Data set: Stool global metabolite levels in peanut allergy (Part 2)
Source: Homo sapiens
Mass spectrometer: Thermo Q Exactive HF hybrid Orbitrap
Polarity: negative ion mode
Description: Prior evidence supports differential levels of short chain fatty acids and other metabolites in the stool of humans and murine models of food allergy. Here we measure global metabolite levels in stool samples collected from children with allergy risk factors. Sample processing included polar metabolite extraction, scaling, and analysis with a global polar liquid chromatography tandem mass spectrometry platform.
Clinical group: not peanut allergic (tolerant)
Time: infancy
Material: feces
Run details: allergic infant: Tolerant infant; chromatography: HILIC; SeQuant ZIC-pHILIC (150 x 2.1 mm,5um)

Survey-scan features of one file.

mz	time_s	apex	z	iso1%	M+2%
151.0394	1666	4.8e4	-	-	-
161.9440	1666	4.7e4	-	-	-
436.7735	1666	4.4e4	-	-	-
338.8151	1666	4.0e4	-	-	-
200.9414	1667	1.4e5	-	-	-
216.9153	1667	1.3e5	-	-	-
141.9729	1667	1.2e5	-	-	-
156.9129	1667	6.2e4	-	-	-
300.3493	1667	5.3e4	-	-	-
420.7994	1667	4.7e4	-	-	-
292.8274	1667	4.4e4	-	-	-
115.0392	1667	4.0e4	-	-	-
242.8948	1668	5.0e4	-	-	-
222.8848	1669	6.3e4	-	-	-
101.0232	1669	5.7e4	-	-	-
172.9164	1672	2.5e5	-	-	-
116.9360	1672	9.0e4	-	-	-
160.9120	1672	7.9e4	-	-	-
96.9764	1672	4.7e4	-	-	-
184.9287	1672	4.5e4	-	-	-
140.9780	1672	4.3e4	-	-	-
116.9818	1673	9.1e4	-	-	-
160.9862	1673	8.2e4	-	-	-
89.0388	1673	7.0e4	-	-	-
74.9667	1673	4.3e4	-	-	-
100.9638	1673	4.2e4	-	-	-
133.0862	1674	6.3e4	-	-	-
151.0393	1676	4.4e4	-	-	-
116.9353	1677	8.4e4	-	-	-
89.0083	1677	6.8e4	-	-	-
129.0549	1677	6.0e4	-	-	-
101.0234	1677	5.8e4	-	-	-
97.9828	1677	5.3e4	-	-	-
162.9392	1677	4.6e4	-	-	-
96.9763	1677	4.5e4	-	-	-
117.0184	1677	4.5e4	-	-	-
158.9365	1677	4.5e4	-	-	-
93.0178	1677	4.3e4	-	-	-
115.0391	1677	4.1e4	-	-	-
92.0206	1678	7.2e4	-	-	-
91.0389	1680	7.8e4	-	-	-
116.9811	1680	6.6e4	-	-	-
160.9851	1680	5.5e4	-	-	-
89.0383	1681	7.1e4	-	-	-
128.0345	1681	4.7e4	-	-	-
93.0178	1681	4.4e4	-	-	-
89.0079	1682	6.8e4	-	-	-
133.0862	1683	5.4e4	-	-	-
101.0598	1685	1.0e5	-	-	-
116.9818	1685	4.2e4	-	-	-
122.9667	1686	5.8e4	-	-	-
121.0286	1687	1.7e5	-	-	-
91.0387	1690	7.1e4	-	-	-
89.0387	1690	6.7e4	-	-	-
134.9604	1692	9.7e4	-	-	-
128.0346	1696	4.1e4	-	-	-
95.9792	1698	5.8e4	-	-	-
89.0083	1703	5.8e4	-	-	-
91.0388	1704	7.8e4	-	-	-
101.0234	1706	6.2e4	-	-	-
96.9687	1707	9.8e4	-	-	-
184.9672	1714	6.1e4	-	-	-
91.0388	1715	7.9e4	-	-	-
101.0234	1716	5.3e4	-	-	-
93.0178	1722	4.7e4	-	-	-
89.0384	1724	6.4e4	-	-	-
129.0550	1728	4.7e4	-	-	-
101.0598	1731	9.7e4	-	-	-
89.0389	1731	6.2e4	-	-	-
122.9667	1732	1.3e5	-	-	-
96.9764	1733	4.1e4	-	-	-
89.0080	1735	6.5e4	-	-	-
93.0178	1750	4.6e4	-	-	-
120.9715	1753	4.3e4	-	-	-
91.0387	1756	8.0e4	-	-	-
161.0450	1757	4.7e4	-	-	-
101.0234	1763	5.6e4	-	-	-
116.0708	1765	8.0e4	-	-	-
89.0083	1765	6.5e4	-	-	-
122.9667	1773	1.1e5	-	-	-
89.0387	1773	6.4e4	-	-	-
89.0383	1781	6.5e4	-	-	-
117.0184	1782	4.7e4	-	-	-
93.0178	1782	4.7e4	-	-	-
